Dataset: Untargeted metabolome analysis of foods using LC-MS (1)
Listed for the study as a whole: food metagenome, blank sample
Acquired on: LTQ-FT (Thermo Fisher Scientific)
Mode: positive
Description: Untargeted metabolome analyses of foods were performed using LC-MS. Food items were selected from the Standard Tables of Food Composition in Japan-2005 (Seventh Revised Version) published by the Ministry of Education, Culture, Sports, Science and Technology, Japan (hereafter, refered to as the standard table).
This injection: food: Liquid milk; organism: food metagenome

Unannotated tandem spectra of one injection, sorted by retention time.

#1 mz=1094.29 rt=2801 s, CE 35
strong (>30%): 995.7174 949.6826 1077.6848 960.5995 847.5104
medium (5-30%): 977.6997 1062.6279 819.5898 864.4869 1076.8052

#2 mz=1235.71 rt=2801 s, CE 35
strong (>30%): 1166.1223 1142.2805 893.3334 1099.7538 1132.2791 953.0427 1222.6313 761.8685
medium (5-30%): 1032.4117 1192.4120

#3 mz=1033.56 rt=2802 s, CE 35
strong (>30%): 1014.9929 1005.5256 1015.6427 1019.2391 933.7179 1016.2506
medium (5-30%): 991.0297 958.7266 1016.9210 537.4924

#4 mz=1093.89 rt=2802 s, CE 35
strong (>30%): 995.7195
medium (5-30%): 1007.5839 1042.5269 978.8206 1044.1428 540.5424 759.6338 1076.5415 734.6172 678.4652

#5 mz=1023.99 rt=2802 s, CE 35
strong (>30%): 756.0153 1006.6045 1007.8239 974.8218 996.5203 1005.4594 969.6367 860.7557
medium (5-30%): 979.9655 442.2349

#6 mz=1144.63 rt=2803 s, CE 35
strong (>30%): 1126.6589 1118.1450 1047.7711 1061.4225
medium (5-30%): 1127.8186 857.0708 867.1451 1098.0679 1121.3467 1030.6338

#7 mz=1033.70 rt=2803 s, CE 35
strong (>30%): 1015.5964 1016.7843 934.9242 916.6504 1019.2659
medium (5-30%): 1002.3728 1007.1455 980.8179 491.2745 508.0517

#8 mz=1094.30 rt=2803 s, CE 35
strong (>30%): 995.7043 1077.3394 949.7572 977.5544
medium (5-30%): 637.3160 960.5468 1076.5598 836.8156 1032.7782 744.7065

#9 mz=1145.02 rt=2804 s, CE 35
strong (>30%): 1092.2639 1087.4459 1111.7190
medium (5-30%): 1127.3906 1014.8115 912.3882 899.8395 1031.7791 1128.1453 1120.4469

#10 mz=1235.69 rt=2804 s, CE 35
strong (>30%): 1169.4410 909.9365 1218.3711 836.3932
medium (5-30%): 423.1135 989.2439 1207.0901 1023.3645

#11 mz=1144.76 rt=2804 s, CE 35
strong (>30%): 1127.6787 1048.9204 1091.6350 1111.4540
medium (5-30%): 1126.9606 1128.6100 1114.7449 1095.9124 1124.7092 510.7375

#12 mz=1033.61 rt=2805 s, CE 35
strong (>30%): 1014.8962 1015.7744 998.9512
medium (5-30%): 707.3591 933.6812 990.9421 546.3213 409.4141 934.7719 834.2799

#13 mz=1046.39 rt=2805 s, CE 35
strong (>30%): 1010.4631 583.4138 1027.6268 879.8473 849.4215 637.3530 1029.4873
medium (5-30%): 1011.4302 917.6974 937.0392

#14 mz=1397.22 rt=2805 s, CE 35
strong (>30%): 1181.6299 1337.9885 1196.6505 1379.7393 804.4255
medium (5-30%): 1299.0420 1162.6527 1326.1804 909.6146 818.1080

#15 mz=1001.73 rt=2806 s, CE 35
strong (>30%): 986.8606 983.5844 989.8940 840.6082 966.5638 904.8678 783.4829 778.4602 965.6902 728.6218

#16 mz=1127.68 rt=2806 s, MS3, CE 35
strong (>30%): 1108.8811 549.2139

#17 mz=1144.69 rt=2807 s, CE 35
strong (>30%): 565.8608 1015.6401 1026.1777 1029.3741 828.1104 891.5076 887.4147 730.9772 1023.0034 1000.0341

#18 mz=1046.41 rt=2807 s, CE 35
strong (>30%): 874.4299 962.5315 922.7267 704.7648 778.3116 842.5867
medium (5-30%): 966.5773 981.5146 1001.8959 594.9194

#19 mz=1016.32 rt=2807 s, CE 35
strong (>30%): 980.5720 606.0537 607.4365 970.8048 857.8348 998.7048 972.6411 681.5581 814.2347 1001.0264

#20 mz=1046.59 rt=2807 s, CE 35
strong (>30%): 1028.5671 973.0103 674.5579 719.3343 939.3278 1025.7792 940.0443
medium (5-30%): 609.4213 805.4259

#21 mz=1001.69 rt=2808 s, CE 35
strong (>30%): 972.9912 894.4453 960.8347 979.0714 591.4708 754.3975 845.5757 760.6708 852.4586
medium (5-30%): 365.1816

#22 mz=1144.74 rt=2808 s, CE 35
strong (>30%): 1091.3519 1127.3057 1111.4908 1124.8595 1021.6021 1089.0120 1119.6254 1092.4943 1002.5684 1125.8218

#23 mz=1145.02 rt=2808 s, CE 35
strong (>30%): 1127.8818 1091.3523 1111.0464 1128.4860 988.6990 730.7020 1092.3330 1055.7239 781.4637
medium (5-30%): 944.9663

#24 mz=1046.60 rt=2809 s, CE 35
strong (>30%): 999.8210 984.0780 956.4833 1004.6787 1031.2966
medium (5-30%): 412.2301 718.3408 959.1924 925.5632 1028.1484

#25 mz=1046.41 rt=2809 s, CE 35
strong (>30%): 1032.4252 1001.8158 896.2233 940.7651 1028.7280 591.5125 976.6116 702.9748 852.7872
medium (5-30%): 883.4203

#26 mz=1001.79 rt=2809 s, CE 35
strong (>30%): 983.6238 984.4984 973.6699 896.0826 918.4930 987.4082 785.0829 919.8274 913.4883
medium (5-30%): 962.7122

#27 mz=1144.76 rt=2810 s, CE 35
strong (>30%): 1025.8950 996.9481 1127.5159 917.4756
medium (5-30%): 932.9464 748.2900 803.6068

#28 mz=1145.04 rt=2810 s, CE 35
strong (>30%): 1125.4189 1087.4750 1121.7004 757.8895
medium (5-30%): 1042.3849 1092.6001 1126.5588 731.2933 1044.2555 1096.8101

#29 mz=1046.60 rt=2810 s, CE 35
strong (>30%): 1027.5999 876.9445 1028.5404 916.7952 1029.6130
medium (5-30%): 1007.8092 702.1849 576.5914 913.7700 1010.5596

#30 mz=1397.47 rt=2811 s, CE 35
strong (>30%): 1350.7590 1094.7213 1046.8571 1152.1748 1248.3252 995.7007 1273.8882 1348.4071 425.3446
medium (5-30%): 1368.6853

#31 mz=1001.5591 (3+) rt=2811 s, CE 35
strong (>30%): 1998.4896 1966.4397 1981.4559 1845.8650 1922.6017
medium (5-30%): 969.5581 1875.1666 1969.7848 1956.8402 1897.1925

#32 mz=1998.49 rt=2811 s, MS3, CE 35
strong (>30%): 1919.9741 1863.5803 1965.9917 1994.7063 1969.7000 1988.4524
medium (5-30%): 1870.4573 1962.4797 1930.5151 1908.7263

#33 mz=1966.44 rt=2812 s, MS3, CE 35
strong (>30%): 1884.7517 1893.8799 1950.6746
medium (5-30%): 1938.6536 1891.4375 1914.7034 1964.3206 1958.7166 1925.4187 1929.9880

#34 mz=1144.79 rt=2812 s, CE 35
strong (>30%): 1095.2683 1128.3054 985.0758 1112.1775 1111.5706 1124.6233 1079.9365 1068.9746 633.2704
medium (5-30%): 1120.0640

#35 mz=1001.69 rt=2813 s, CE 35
strong (>30%): 948.3499 983.8579 973.1179 990.0347 939.8892
medium (5-30%): 879.8396 630.4720 808.1682 669.3270 966.5930

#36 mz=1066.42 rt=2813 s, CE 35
strong (>30%): 576.4702 1013.0787 624.7526 849.4850 1048.5641 749.3230 964.3773 1019.9503 984.8037 846.5383

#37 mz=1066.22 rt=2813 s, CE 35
strong (>30%): 1047.6183 917.4948 1050.1448 937.7714 1012.6251 1048.4456 765.5178 699.2256 956.7078
medium (5-30%): 792.5983

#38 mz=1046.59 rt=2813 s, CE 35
strong (>30%): 970.1906 968.1331 679.5773 1028.6956
medium (5-30%): 1000.8320

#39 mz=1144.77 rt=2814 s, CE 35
strong (>30%): 1127.3469 1106.6006 1091.4771 1053.9860
medium (5-30%): 1021.5844 1043.7676 1095.4143 1035.1991 898.6652 1128.3184

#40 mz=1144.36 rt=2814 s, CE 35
strong (>30%): 1100.9033 904.3270 1083.1003 682.8593 1078.6984 764.5313 773.5082 1107.5352 1038.4824
medium (5-30%): 749.3353

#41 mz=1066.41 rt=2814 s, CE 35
strong (>30%): 1048.7366 953.2378 1005.5264 1038.6449 809.6990
medium (5-30%): 1008.3024 958.1075 834.7275 431.0864 627.2216

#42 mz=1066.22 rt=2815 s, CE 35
strong (>30%): 1016.6199 1033.1755 1047.6901 1048.8750 857.0533 938.4536 965.6873 1030.3500 1029.4458 900.5874

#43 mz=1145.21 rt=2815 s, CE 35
strong (>30%): 1127.9153 1111.4607 1092.0532 1088.6169
medium (5-30%): 1095.0990 1093.8247 1035.8979 1106.7612 1124.1206 1120.0642

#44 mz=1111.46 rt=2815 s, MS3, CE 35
strong (>30%): 960.8386

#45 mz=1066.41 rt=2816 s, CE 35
strong (>30%): 1008.7013 785.0294 1021.5745 732.3777 809.4735 1048.5554 951.7605 967.5991 1047.5963 579.5246

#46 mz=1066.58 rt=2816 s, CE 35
strong (>30%): 1035.5844 1049.6123 983.2632
medium (5-30%): 912.7892 796.2185 911.4557 899.5905 741.3804 880.0509 806.2103

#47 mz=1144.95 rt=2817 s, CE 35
strong (>30%): 1037.4985 1040.1696 653.3877 999.3071 901.2126 972.7156
medium (5-30%): 1127.7858 394.9929 781.6224 1039.3400

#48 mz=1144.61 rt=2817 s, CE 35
strong (>30%): 1054.0043 1099.1869 798.4327 1000.4703 854.6901
medium (5-30%): 1110.7739 1023.9265 529.6889 1031.2673 716.3822

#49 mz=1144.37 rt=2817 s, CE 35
strong (>30%): 876.7301 641.6458 693.5914 635.3208 927.5754 779.7828 682.8082 773.4362 836.0480
medium (5-30%): 1064.0199

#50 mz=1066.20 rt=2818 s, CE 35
strong (>30%): 1010.4823 1047.5425 857.2800 951.4968 818.1608 685.8593 695.4272 1030.4626 1038.5366 881.3773

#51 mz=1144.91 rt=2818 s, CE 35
strong (>30%): 1106.4922 1091.8552
medium (5-30%): 1095.0715 984.7815 733.5116 757.4751 1126.5457 681.4496 730.3379 1099.5642

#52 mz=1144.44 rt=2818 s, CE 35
strong (>30%): 1129.4009 1108.7749 805.7094 857.4761 508.8396 1090.8171 898.2285 864.4398 532.0704
medium (5-30%): 719.4683

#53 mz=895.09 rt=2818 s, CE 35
strong (>30%): 875.8256 769.0664 779.4357 877.6960 782.6068 839.7873 518.3983 876.7468 769.8044 870.1635

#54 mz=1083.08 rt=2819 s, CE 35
strong (>30%): 838.6843 742.2430 870.5231 996.9003 410.2758 822.5454 1015.6235 924.7990
medium (5-30%): 828.6483 478.1323

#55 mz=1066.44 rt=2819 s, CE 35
strong (>30%): 1008.1643 1036.7310 1047.1438 1022.0658 1048.7256 1055.0963 835.7311 1042.5854 661.3505 997.2339

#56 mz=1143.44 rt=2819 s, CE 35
strong (>30%): 1011.9995 1126.1406 1107.0281 411.1106 1108.6630
medium (5-30%): 750.4626 491.4094 1092.4122 549.0905 1115.0894

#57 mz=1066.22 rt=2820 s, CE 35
strong (>30%): 1029.6172 1052.2205 880.0681 824.0709 983.9119 938.3252 904.2190 898.2711 836.6240 1048.7153

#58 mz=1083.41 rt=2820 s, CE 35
strong (>30%): 1039.3628 930.3928 1060.3391 1065.5530 763.4727 841.3636 1066.3494 329.0724 928.4965 816.5148

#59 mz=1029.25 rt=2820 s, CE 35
strong (>30%): 1010.8301 881.3906 894.1307 998.2642 1011.6892 471.2858
medium (5-30%): 1012.6277 816.6619 663.4373 983.7635

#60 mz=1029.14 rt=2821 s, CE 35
strong (>30%): 936.7847 947.8182 690.5609 712.7761 907.3885 1000.5686
medium (5-30%): 784.1316 436.1855 1012.8734 691.3804

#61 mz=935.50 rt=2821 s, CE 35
strong (>30%): 778.5202 775.8975 772.9868 889.1383 905.9489 886.2475 693.8781
medium (5-30%): 782.7035 803.4439 757.0093

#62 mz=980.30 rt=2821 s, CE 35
strong (>30%): 786.7642 753.9216 958.4195 942.6033 913.2795 888.9371 937.6146 962.5127 775.6995 730.5660

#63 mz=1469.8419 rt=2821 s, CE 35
strong (>30%): 1328.4021 990.3259 1444.9601 908.7987 1452.2551 1449.9330 1026.6188 1135.9321 1225.5366 1455.7448

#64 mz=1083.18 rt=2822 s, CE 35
strong (>30%): 985.0941 1054.6726 970.3706 885.6616 710.1168
medium (5-30%): 825.0614 1061.0809 453.2129 843.6605 390.1819

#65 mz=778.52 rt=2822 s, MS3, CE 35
strong (>30%): 753.8605 749.9734
medium (5-30%): 228.3247 709.6284 754.5665 355.9968

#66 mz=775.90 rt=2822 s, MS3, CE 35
strong (>30%): 244.1149 403.8105

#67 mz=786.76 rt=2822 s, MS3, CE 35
strong (>30%): 750.1870
medium (5-30%): 753.5125 463.2797

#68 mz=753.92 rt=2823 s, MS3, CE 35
strong (>30%): 613.9771 654.7490

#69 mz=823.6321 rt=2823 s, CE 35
strong (>30%): 677.6406 813.9442 657.1761 633.0341 788.5606 768.8627
medium (5-30%): 701.0211 691.4736 752.4156 627.3636

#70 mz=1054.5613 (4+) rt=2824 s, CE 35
strong (>30%): 1991.4149 1966.3820
medium (5-30%): 1952.9213 1910.3406 1960.9801 1967.5750 1987.2897 1970.9242 1938.8329 1986.4109

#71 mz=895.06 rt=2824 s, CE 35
strong (>30%): 769.6344 873.1905 853.0966 706.9973 874.0647 855.3622 856.0977 869.4849 773.3779 877.5494

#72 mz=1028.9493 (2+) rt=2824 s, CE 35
strong (>30%): 1997.8026 1922.8284 1889.1970 1929.2327 1999.0248 1877.0847 1984.2040 1919.3639
medium (5-30%): 1950.6848 1961.3492

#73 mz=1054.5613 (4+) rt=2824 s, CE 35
strong (>30%): 1998.4962
medium (5-30%): 1921.9410 1964.4042 1926.8019 1919.4836 1920.6077
weak (<5%): 1978.4757 1982.3282 1966.2035 1018.7825

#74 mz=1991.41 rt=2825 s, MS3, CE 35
strong (>30%): 1974.0625 1947.2351
medium (5-30%): 1969.0696 1919.6387 1954.8518 1964.6741 1894.1013 1968.3298 1957.6516 1959.2629

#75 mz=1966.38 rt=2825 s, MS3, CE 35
strong (>30%): 1953.6091 1957.4207 1955.0254
medium (5-30%): 1924.4124 1935.3960 1964.7483 1915.5222 1912.9109
weak (<5%): 1963.6445 1961.8767

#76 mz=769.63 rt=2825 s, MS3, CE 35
strong (>30%): 723.9083 438.9004 598.5810

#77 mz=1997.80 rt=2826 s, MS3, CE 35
strong (>30%): 1993.9109 1968.4795 1917.4473 1978.9275 1987.7412
medium (5-30%): 1942.3286 1855.8772 1954.7180 1953.8699 1984.9041

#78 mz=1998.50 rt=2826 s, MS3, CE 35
strong (>30%): 1989.6475 1973.7859 1958.3794
medium (5-30%): 1935.0183 1916.0198 1994.9424 1991.5518 1983.8948 1990.8896 1975.9331

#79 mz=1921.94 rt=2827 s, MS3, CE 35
strong (>30%): 1784.3599 1866.2368 1886.4543 1809.4360
medium (5-30%): 1912.5066 1710.2715 1824.0334 1843.2900 1777.7266 1853.2014

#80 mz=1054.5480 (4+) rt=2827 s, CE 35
strong (>30%): 1967.4489 1988.5725 1974.1124 1975.9528
medium (5-30%): 1943.7113 1978.8030 1876.1566 1966.1884 1998.7958 1867.4791

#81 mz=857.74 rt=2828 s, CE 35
strong (>30%): 839.4954 840.7379 754.2084 786.7236 711.8250
medium (5-30%): 470.6862 474.9944 614.7631 680.6011 702.5829

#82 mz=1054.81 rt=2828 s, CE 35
strong (>30%): 907.1509 999.5540 985.6638 1045.9001 844.6100 761.3685
medium (5-30%): 1045.0442 627.8872 462.6654 734.9196

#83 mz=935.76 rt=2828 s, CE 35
strong (>30%): 918.2613 917.4485 753.8091 839.1747 919.5906 888.5639 612.4132
medium (5-30%): 581.6035 886.4266 643.8026

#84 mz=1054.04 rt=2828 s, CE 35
strong (>30%): 1035.5669 940.7253 1036.4219
medium (5-30%): 894.3778 1037.6586 899.3452 519.1605 951.8499 891.7893 764.4758

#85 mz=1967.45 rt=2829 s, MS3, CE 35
strong (>30%): 1958.9592 1951.8586 1907.3425
medium (5-30%): 1925.7791 1948.3289 1898.5244 1954.6499 1920.1946 1946.1580 1886.2712

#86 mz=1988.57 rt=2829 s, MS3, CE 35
strong (>30%): 1930.4690 1983.7249 1975.0823 1926.2590
medium (5-30%): 1982.7109 1974.1072 1957.9709 1933.1248 1973.4192 1910.0842

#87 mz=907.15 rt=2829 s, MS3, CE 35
strong (>30%): 703.6340 809.5150 889.2473 827.0874
medium (5-30%): 346.2961 789.9988 743.4471 761.6556 616.4713

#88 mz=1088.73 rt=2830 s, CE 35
strong (>30%): 975.0442 1000.1317 1060.9800 958.6772 938.1405 1022.1892 1003.5787 925.7281 709.8352 723.4938

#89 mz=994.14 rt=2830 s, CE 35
strong (>30%): 955.8594 978.9351 965.5975
medium (5-30%): 952.1208 975.5570 835.6285 938.9574 964.5001 844.4043 966.4819

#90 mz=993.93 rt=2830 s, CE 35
strong (>30%): 970.5129 872.1763 951.5250 964.9995 976.4100 977.8641 966.4736 936.5984 962.6711 757.2709

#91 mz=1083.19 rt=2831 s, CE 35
strong (>30%): 1051.1106 985.3632 602.9121 1045.6516 999.6208 1054.6818 820.7994 1066.7891 1064.4468 998.6788

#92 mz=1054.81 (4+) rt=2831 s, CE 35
strong (>30%): 1979.9608 1988.7502 1954.4132 1993.5847 1990.0886 1952.7913 1914.4340
medium (5-30%): 1987.2550 1998.4778 1924.6801

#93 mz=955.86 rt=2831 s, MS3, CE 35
strong (>30%): 731.0834 492.4283 641.4362

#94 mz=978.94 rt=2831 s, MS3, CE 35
strong (>30%): 394.6017 950.6685 328.0177

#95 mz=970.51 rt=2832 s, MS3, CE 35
strong (>30%): 593.4033 283.3015 594.4025

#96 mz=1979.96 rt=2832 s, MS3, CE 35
strong (>30%): 1975.9570
medium (5-30%): 1934.7659 1953.5515 1910.1985 1622.8457 1919.7107 1902.1995 1959.3406 1852.5383 1931.5559

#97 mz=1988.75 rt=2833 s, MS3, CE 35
strong (>30%): 1958.4128 1970.8459 1956.9976 1974.7461 1946.0447
medium (5-30%): 1938.8450 1979.1184 1959.7542 1905.7603 1986.2065

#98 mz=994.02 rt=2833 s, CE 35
strong (>30%): 972.8198 975.0516 965.8008 964.2847 956.9191 892.2444 881.9143 928.8928 918.2480 961.6006

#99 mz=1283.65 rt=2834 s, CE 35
strong (>30%): 1237.8282 1266.6545 1173.2988 1239.7352 1265.0841 1028.3892 1245.9021 1265.7390 1179.6289
medium (5-30%): 1167.0377

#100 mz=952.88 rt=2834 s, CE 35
strong (>30%): 864.2094 884.0403 912.5208 937.5034 559.8630 921.4893 896.5722 534.4023 749.4445 633.7461
